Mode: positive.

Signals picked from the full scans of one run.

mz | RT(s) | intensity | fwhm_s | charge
648.653 | 958 | 5.6e1 | 5 | -
644.624 | 958 | 4.7e1 | 5 | -
658.634 | 958 | 4.0e1 | 5 | -
617.601 | 958 | 3.6e1 | 8 | -
709.706 | 958 | 1.2e1 | 6 | -
499.507 | 958 | 1.1e1 | 5 | -
646.636 | 959 | 5.9e1 | 9 | -
686.667 | 959 | 3.6e1 | 7 | -
706.712 | 959 | 2.8e1 | 8 | -
728.698 | 959 | 2.0e1 | 5 | -
582.600 | 959 | 6.1e1 | 18 | -
690.691 | 959 | 4.4e1 | 5 | -
601.545 | 959 | 3.7e1 | 9 | -
653.671 | 959 | 3.1e1 | 8 | -
700.664 | 959 | 2.9e1 | 4 | -
544.492 | 959 | 2.6e1 | 14 | -
142.992 | 959 | 1.9e1 | 13 | -
112.090 | 959 | 1.5e1 | 4 | -
286.910 | 959 | 1.4e1 | 3 | -
676.675 | 960 | 5.2e1 | 10 | -
652.678 | 960 | 5.0e1 | 7 | -
664.680 | 960 | 5.0e1 | 11 | 1
595.593 | 960 | 4.9e1 | 6 | -
551.535 | 960 | 4.2e1 | 11 | -
508.488 | 960 | 3.4e1 | 13 | -
145.960 | 960 | 2.7e1 | 5 | -
689.682 | 960 | 1.7e1 | 5 | -
724.686 | 960 | 1.4e1 | 3 | -
427.304 | 960 | 1.3e1 | 4 | -
105.955 | 960 | 1.1e1 | 3 | -
588.560 | 960 | 5.0e1 | 12 | -
579.561 | 960 | 4.6e1 | 4 | -
635.628 | 960 | 4.4e1 | 9 | -
560.517 | 960 | 4.1e1 | 6 | -
441.324 | 960 | 1.5e1 | 4 | -
505.447 | 960 | 1.3e1 | 4 | -
567.570 | 961 | 4.3e1 | 13 | -
542.572 | 961 | 3.2e1 | 5 | -
532.495 | 961 | 2.6e1 | 8 | -
627.576 | 961 | 2.2e1 | 4 | -
698.663 | 961 | 2.1e1 | 4 | -
211.174 | 961 | 1.7e1 | 3 | -
530.481 | 961 | 1.2e1 | 5 | -
510.500 | 962 | 5.8e1 | 4 | -
413.283 | 962 | 3.4e1 | 9 | -
575.544 | 962 | 3.4e1 | 5 | -
659.640 | 962 | 2.7e1 | 4 | -
521.486 | 962 | 2.5e1 | 3 | -
504.454 | 962 | 2.2e1 | 4 | -
484.487 | 962 | 2.1e1 | 6 | -
577.393 | 962 | 1.3e1 | 4 | -
621.618 | 962 | 5.9e1 | 10 | -
538.545 | 962 | 5.7e1 | 6 | -
275.277 | 962 | 5.5e1 | 5 | -
649.646 | 962 | 3.1e1 | 5 | -
601.539 | 962 | 2.7e1 | 4 | -
368.301 | 962 | 2.6e1 | 3 | -
529.445 | 962 | 1.7e1 | 8 | -
616.592 | 963 | 4.8e1 | 4 | -
549.522 | 963 | 3.5e1 | 7 | -
559.497 | 963 | 2.7e1 | 4 | -
531.467 | 963 | 1.7e1 | 5 | -
115.967 | 963 | 1.4e1 | 9 | -
408.361 | 963 | 1.3e1 | 5 | -
596.613 | 963 | 5.8e1 | 6 | 1
332.301 | 963 | 5.7e1 | 3 | -
200.168 | 963 | 5.5e1 | 4 | -
569.587 | 963 | 3.6e1 | 9 | -
637.648 | 963 | 3.3e1 | 8 | -
112.519 | 963 | 2.6e1 | 12 | -
541.553 | 963 | 2.5e1 | 4 | -
105.957 | 963 | 1.6e1 | 6 | -
650.664 | 964 | 6.0e1 | 6 | -
603.571 | 964 | 4.4e1 | 10 | -
612.543 | 964 | 2.5e1 | 7 | -
673.660 | 964 | 2.3e1 | 5 | -
492.450 | 964 | 2.1e1 | 5 | -
183.136 | 964 | 1.3e1 | 4 | -
378.289 | 964 | 1.1e1 | 4 | -
595.477 | 964 | 1.0e1 | 5 | -
582.593 | 964 | 5.5e1 | 2 | -
649.656 | 964 | 3.1e1 | 7 | -
613.534 | 964 | 2.0e1 | 5 | -
607.605 | 965 | 6.0e1 | 13 | -
524.523 | 965 | 6.0e1 | 8 | -
631.607 | 965 | 3.5e1 | 9 | -
625.643 | 965 | 3.0e1 | 6 | -
532.482 | 965 | 2.4e1 | 4 | -
927.267 | 965 | 2.1e1 | 4 | -
245.881 | 965 | 1.8e1 | 4 | -
517.446 | 965 | 1.5e1 | 3 | -
501.412 | 965 | 1.4e1 | 5 | -
601.555 | 965 | 3.1e1 | 5 | -
339.348 | 965 | 2.4e1 | 9 | -
528.563 | 965 | 2.4e1 | 4 | -
217.107 | 965 | 2.0e1 | 17 | -
380.339 | 965 | 1.9e1 | 9 | -
492.464 | 965 | 1.7e1 | 4 | -
568.578 | 966 | 6.4e1 | 4 | -
522.508 | 966 | 5.2e1 | 19 | -
660.640 | 966 | 5.1e1 | 8 | -
583.614 | 966 | 3.6e1 | 7 | -
498.507 | 966 | 3.6e1 | 16 | -
647.631 | 966 | 3.3e1 | 7 | -
539.548 | 966 | 2.9e1 | 6 | -
518.472 | 966 | 2.0e1 | 3 | -
136.024 | 966 | 1.8e1 | 9 | -
149.022 | 966 | 1.2e1 | 8 | -
562.533 | 966 | 5.9e1 | 4 | -
526.542 | 966 | 5.5e1 | 19 | -
670.625 | 966 | 3.7e1 | 4 | -
663.661 | 966 | 3.0e1 | 5 | -
102.130 | 966 | 2.1e1 | 11 | -
514.547 | 967 | 2.3e1 | 4 | -
489.339 | 967 | 1.6e1 | 4 | -
486.500 | 967 | 1.4e1 | 5 | -
273.167 | 967 | 1.3e1 | 4 | -
136.031 | 967 | 1.2e1 | 6 | -
575.421 | 967 | 1.2e1 | 4 | -
688.670 | 967 | 3.8e1 | 10 | -
680.700 | 967 | 3.1e1 | 4 | -
559.513 | 967 | 3.1e1 | 3 | -
657.595 | 967 | 2.6e1 | 4 | -
245.885 | 967 | 1.8e1 | 4 | -
616.581 | 968 | 6.2e1 | 16 | -
553.560 | 968 | 3.8e1 | 8 | -
623.633 | 968 | 3.4e1 | 5 | -
637.651 | 968 | 3.0e1 | 4 | -
704.688 | 968 | 2.9e1 | 4 | -
675.663 | 968 | 2.6e1 | 5 | -
145.963 | 968 | 2.6e1 | 4 | -
646.632 | 968 | 6.3e1 | 9 | -
656.609 | 968 | 3.1e1 | 4 | -
702.700 | 968 | 2.8e1 | 5 | -
740.699 | 968 | 1.7e1 | 3 | -
526.425 | 968 | 1.6e1 | 2 | -
562.543 | 969 | 6.2e1 | 4 | -
577.562 | 969 | 4.5e1 | 11 | -
589.553 | 969 | 3.7e1 | 2 | -
614.570 | 969 | 3.7e1 | 3 | -
645.607 | 969 | 3.1e1 | 6 | -
530.463 | 969 | 1.9e1 | 4 | -
557.478 | 969 | 1.6e1 | 4 | -
554.558 | 969 | 6.4e1 | 5 | -
635.631 | 969 | 4.8e1 | 16 | -
603.557 | 969 | 4.3e1 | 11 | -
597.614 | 969 | 2.7e1 | 5 | -
570.490 | 969 | 2.5e1 | 11 | -
223.991 | 969 | 2.0e1 | 16 | -
519.471 | 969 | 1.8e1 | 4 | -
457.344 | 969 | 1.6e1 | 6 | -
585.604 | 969 | 1.0e1 | 3 | -
624.641 | 970 | 5.1e1 | 4 | -
644.609 | 970 | 4.4e1 | 8 | -
653.666 | 970 | 2.5e1 | 4 | -
556.573 | 970 | 2.4e1 | 5 | -
703.704 | 970 | 1.2e1 | 3 | -
182.192 | 970 | 3.7e1 | 7 | -
186.985 | 970 | 2.6e1 | 6 | -
506.471 | 970 | 2.3e1 | 4 | -
548.519 | 971 | 5.7e1 | 12 | -
664.668 | 971 | 5.6e1 | 9 | -
617.583 | 971 | 4.5e1 | 7 | -
565.552 | 971 | 4.0e1 | 7 | -
551.533 | 971 | 4.0e1 | 5 | -
496.493 | 971 | 3.6e1 | 6 | -
686.668 | 971 | 3.0e1 | 4 | -
212.204 | 971 | 2.6e1 | 3 | -
672.646 | 971 | 4.8e1 | 14 | 1
586.536 | 971 | 3.6e1 | 8 | -
357.266 | 971 | 3.4e1 | 13 | -
643.585 | 971 | 2.8e1 | 8 | -
927.280 | 971 | 2.1e1 | 4 | -
359.322 | 971 | 1.4e1 | 3 | -
250.184 | 972 | 5.8e1 | 4 | -
301.294 | 972 | 5.3e1 | 4 | -
525.520 | 972 | 3.8e1 | 15 | -
280.266 | 972 | 2.1e1 | 3 | -
341.268 | 972 | 1.9e1 | 5 | -
136.024 | 972 | 1.8e1 | 8 | -
579.571 | 972 | 5.6e1 | 7 | -
510.502 | 972 | 4.7e1 | 13 | -
546.505 | 972 | 3.7e1 | 14 | -
671.642 | 972 | 3.1e1 | 4 | -
513.525 | 972 | 1.8e1 | 4 | -
184.991 | 973 | 4.2e1 | 11 | -
716.696 | 973 | 2.5e1 | 3 | -
715.207 | 973 | 1.7e1 | 6 | -
136.019 | 973 | 1.5e1 | 4 | -
593.586 | 973 | 5.3e1 | 22 | -
652.676 | 973 | 5.1e1 | 16 | 1
678.695 | 973 | 4.1e1 | 8 | -
706.716 | 973 | 2.5e1 | 5 | -
734.736 | 973 | 1.7e1 | 7 | -
624.631 | 974 | 6.5e1 | 4 | -
596.613 | 974 | 6.0e1 | 8 | -
662.668 | 974 | 5.6e1 | 15 | -
644.615 | 974 | 4.4e1 | 6 | -
223.996 | 974 | 1.6e1 | 6 | -
105.960 | 974 | 1.3e1 | 9 | -
665.660 | 974 | 3.3e1 | 4 | -
494.474 | 974 | 3.2e1 | 8 | -
506.462 | 974 | 2.3e1 | 5 | -
562.538 | 975 | 5.4e1 | 10 | -
637.646 | 975 | 3.8e1 | 7 | -
401.291 | 975 | 3.5e1 | 6 | -
670.638 | 975 | 3.4e1 | 9 | -
569.593 | 975 | 3.3e1 | 9 | -
339.343 | 975 | 3.2e1 | 3 | -
615.547 | 975 | 3.0e1 | 5 | -
105.955 | 975 | 1.3e1 | 6 | -
101.010 | 975 | 1.0e1 | 5 | -
621.619 | 975 | 5.5e1 | 6 | -
607.594 | 975 | 5.4e1 | 11 | -
616.593 | 975 | 4.6e1 | 3 | -
548.528 | 975 | 4.4e1 | 4 | -
619.605 | 975 | 4.3e1 | 6 | -
714.682 | 975 | 2.6e1 | 5 | -
696.631 | 975 | 2.2e1 | 4 | -
519.471 | 975 | 2.0e1 | 5 | -
610.623 | 976 | 6.2e1 | 4 | -
664.677 | 976 | 5.2e1 | 5 | -
586.526 | 976 | 3.4e1 | 5 | -
523.505 | 976 | 2.9e1 | 13 | -
597.620 | 976 | 2.8e1 | 5 | -
559.513 | 976 | 2.5e1 | 3 | -
170.098 | 976 | 1.6e1 | 3 | -
550.545 | 976 | 6.5e1 | 6 | -
536.522 | 976 | 6.2e1 | 13 | -
579.564 | 976 | 5.6e1 | 5 | -
634.167 | 976 | 3.8e1 | 2 | -
352.317 | 976 | 1.1e1 | 4 | -
646.623 | 977 | 5.6e1 | 8 | -
524.520 | 977 | 5.1e1 | 5 | -
551.526 | 977 | 4.5e1 | 3 | -
310.320 | 977 | 3.5e1 | 5 | -
141.986 | 977 | 2.5e1 | 3 | -
482.477 | 977 | 1.9e1 | 3 | -
612.649 | 977 | 1.9e1 | 4 | -
513.520 | 977 | 1.7e1 | 5 | -
708.504 | 977 | 1.3e1 | 5 | -
582.589 | 977 | 6.2e1 | 4 | -
595.598 | 977 | 5.2e1 | 11 | -
540.559 | 977 | 4.6e1 | 12 | -
522.501 | 977 | 4.0e1 | 8 | -
601.543 | 977 | 3.5e1 | 5 | -
645.610 | 977 | 3.5e1 | 4 | -
102.128 | 977 | 2.7e1 | 7 | -
632.613 | 978 | 6.3e1 | 13 | -
540.547 | 978 | 5.4e1 | 9 | -
593.576 | 978 | 4.8e1 | 5 | -
704.702 | 978 | 4.3e1 | 5 | -
547.498 | 978 | 3.1e1 | 8 | -
655.597 | 978 | 2.7e1 | 4 | -
445.318 | 978 | 2.6e1 | 6 | -
182.965 | 978 | 2.4e1 | 3 | -
538.538 | 978 | 6.2e1 | 16 | -
591.561 | 978 | 4.2e1 | 3 | -
641.579 | 978 | 2.9e1 | 5 | -
570.589 | 978 | 2.8e1 | 5 | -
140.999 | 978 | 2.7e1 | 6 | -
657.611 | 978 | 2.7e1 | 4 | -
701.676 | 978 | 2.2e1 | 5 | -
480.460 | 978 | 1.9e1 | 4 | -
512.404 | 978 | 1.9e1 | 3 | -
574.539 | 979 | 4.4e1 | 8 | -
534.502 | 979 | 4.2e1 | 5 | -
617.581 | 979 | 3.8e1 | 8 | -
680.685 | 979 | 3.8e1 | 4 | -
570.608 | 979 | 2.2e1 | 5 | -
217.106 | 979 | 1.6e1 | 3 | -
581.591 | 979 | 5.7e1 | 12 | -
660.646 | 979 | 5.7e1 | 17 | -
638.652 | 979 | 5.3e1 | 5 | -
539.531 | 979 | 3.3e1 | 8 | -
573.524 | 979 | 2.8e1 | 4 | -
561.516 | 979 | 2.7e1 | 6 | -
663.665 | 979 | 2.4e1 | 6 | -
497.490 | 979 | 1.9e1 | 8 | -
457.342 | 979 | 1.5e1 | 5 | -
560.518 | 980 | 4.1e1 | 3 | -
575.541 | 980 | 3.1e1 | 4 | -
670.626 | 980 | 2.9e1 | 5 | -
399.316 | 980 | 2.8e1 | 6 | -
718.711 | 980 | 2.0e1 | 6 | -
619.594 | 980 | 5.0e1 | 10 | -
630.590 | 980 | 4.9e1 | 7 | -
567.579 | 980 | 4.2e1 | 6 | -
507.466 | 980 | 2.1e1 | 3 | -
284.915 | 980 | 1.9e1 | 4 | -
672.523 | 980 | 1.3e1 | 4 | -
568.587 | 981 | 6.1e1 | 7 | -
607.601 | 981 | 5.2e1 | 9 | -
678.685 | 981 | 4.7e1 | 8 | -
565.545 | 981 | 4.3e1 | 6 | -
482.465 | 981 | 2.6e1 | 6 | -
621.420 | 981 | 1.8e1 | 3 | -
610.628 | 981 | 6.1e1 | 17 | -
676.668 | 981 | 5.8e1 | 14 | -
563.524 | 981 | 4.5e1 | 3 | -
665.668 | 981 | 3.4e1 | 2 | -
520.487 | 981 | 3.4e1 | 8 | -
583.601 | 981 | 2.8e1 | 6 | -
186.983 | 981 | 1.9e1 | 7 | -
650.663 | 982 | 5.9e1 | 10 | -
664.673 | 982 | 5.5e1 | 7 | -
686.638 | 982 | 3.8e1 | 5 | -
702.671 | 982 | 3.5e1 | 4 | -
642.610 | 982 | 3.3e1 | 4 | -
341.277 | 982 | 1.9e1 | 5 | -
113.018 | 982 | 1.4e1 | 8 | -
493.462 | 982 | 1.1e1 | 5 | -
595.602 | 982 | 5.3e1 | 12 | -
602.563 | 982 | 5.2e1 | 9 | -
690.677 | 982 | 4.2e1 | 5 | -
182.191 | 982 | 4.1e1 | 5 | -
496.484 | 982 | 3.5e1 | 6 | -
357.270 | 982 | 3.4e1 | 4 | -
429.329 | 982 | 2.6e1 | 5 | -
571.495 | 982 | 2.6e1 | 6 | -
558.496 | 982 | 2.5e1 | 6 | -
646.631 | 983 | 5.8e1 | 6 | -
614.554 | 983 | 5.3e1 | 4 | -
621.609 | 983 | 5.2e1 | 8 | -
593.588 | 983 | 5.1e1 | 6 | -
605.590 | 983 | 5.0e1 | 5 | -
510.511 | 983 | 3.9e1 | 5 | -
512.519 | 983 | 3.6e1 | 7 | -
511.510 | 983 | 2.4e1 | 7 | -
668.710 | 983 | 1.5e1 | 7 | -
550.538 | 983 | 6.4e1 | 9 | 1
596.613 | 983 | 5.9e1 | 5 | -
562.533 | 983 | 5.1e1 | 3 | -
589.547 | 983 | 4.0e1 | 8 | -
628.589 | 983 | 3.6e1 | 7 | -
598.529 | 983 | 2.4e1 | 5 | -
494.479 | 983 | 1.9e1 | 4 | -
149.023 | 983 | 1.2e1 | 6 | -
616.585 | 984 | 5.2e1 | 5 | -
630.600 | 984 | 4.6e1 | 5 | -
567.561 | 984 | 4.3e1 | 5 | -
714.681 | 984 | 3.4e1 | 7 | -
657.622 | 984 | 2.6e1 | 5 | -
555.567 | 984 | 2.6e1 | 4 | -
519.467 | 984 | 2.5e1 | 4 | -
679.706 | 984 | 1.9e1 | 4 | -
658.639 | 984 | 5.0e1 | 3 | -
644.616 | 984 | 4.9e1 | 7 | -
672.628 | 984 | 4.4e1 | 4 | -
656.622 | 984 | 3.6e1 | 9 | -
631.603 | 984 | 3.5e1 | 5 | -
569.563 | 984 | 3.1e1 | 5 | -
668.599 | 984 | 2.3e1 | 5 | -
484.476 | 984 | 2.0e1 | 4 | -
746.742 | 984 | 1.6e1 | 4 | -
112.517 | 984 | 1.3e1 | 7 | -
450.413 | 984 | 1.3e1 | 4 | -
538.551 | 985 | 4.9e1 | 4 | -
581.579 | 985 | 4.7e1 | 8 | -
548.520 | 985 | 4.6e1 | 14 | -
526.534 | 985 | 4.6e1 | 5 | -
666.699 | 985 | 3.4e1 | 4 | -
692.694 | 985 | 3.3e1 | 3 | -
371.279 | 985 | 2.4e1 | 7 | -
217.112 | 985 | 2.4e1 | 5 | -
451.395 | 985 | 1.7e1 | 4 | -
149.029 | 985 | 1.6e1 | 11 | -
623.635 | 985 | 3.9e1 | 9 | -
575.535 | 985 | 3.6e1 | 3 | -
565.560 | 985 | 3.5e1 | 3 | -
535.499 | 985 | 3.5e1 | 21 | -
837.591 | 985 | 2.5e1 | 5 | -
105.956 | 985 | 1.6e1 | 6 | -
500.530 | 985 | 1.2e1 | 3 | -
643.300 | 986 | 6.2e1 | 2 | -
536.520 | 986 | 4.7e1 | 10 | -
561.527 | 986 | 4.2e1 | 3 | -
534.509 | 986 | 3.7e1 | 7 | -
560.522 | 986 | 3.1e1 | 4 | -
559.498 | 986 | 2.8e1 | 3 | -
571.487 | 986 | 2.2e1 | 3 | -
611.629 | 986 | 2.0e1 | 4 | -
413.284 | 986 | 3.0e1 | 3 | -
533.482 | 986 | 2.7e1 | 5 | -
337.332 | 986 | 2.0e1 | 8 | -
273.175 | 986 | 1.9e1 | 3 | -
136.026 | 986 | 1.6e1 | 3 | -
562.541 | 987 | 5.1e1 | 3 | -
538.540 | 987 | 5.1e1 | 5 | -
570.597 | 987 | 2.8e1 | 7 | -
544.495 | 987 | 2.7e1 | 5 | -
443.339 | 987 | 2.6e1 | 5 | -
532.489 | 987 | 2.5e1 | 6 | -
612.651 | 987 | 2.3e1 | 7 | -
732.686 | 987 | 2.2e1 | 7 | -
310.315 | 987 | 1.6e1 | 6 | -
142.996 | 987 | 1.1e1 | 3 | -
568.588 | 987 | 6.0e1 | 7 | -
659.618 | 987 | 3.5e1 | 10 | -
528.417 | 987 | 1.9e1 | 3 | -
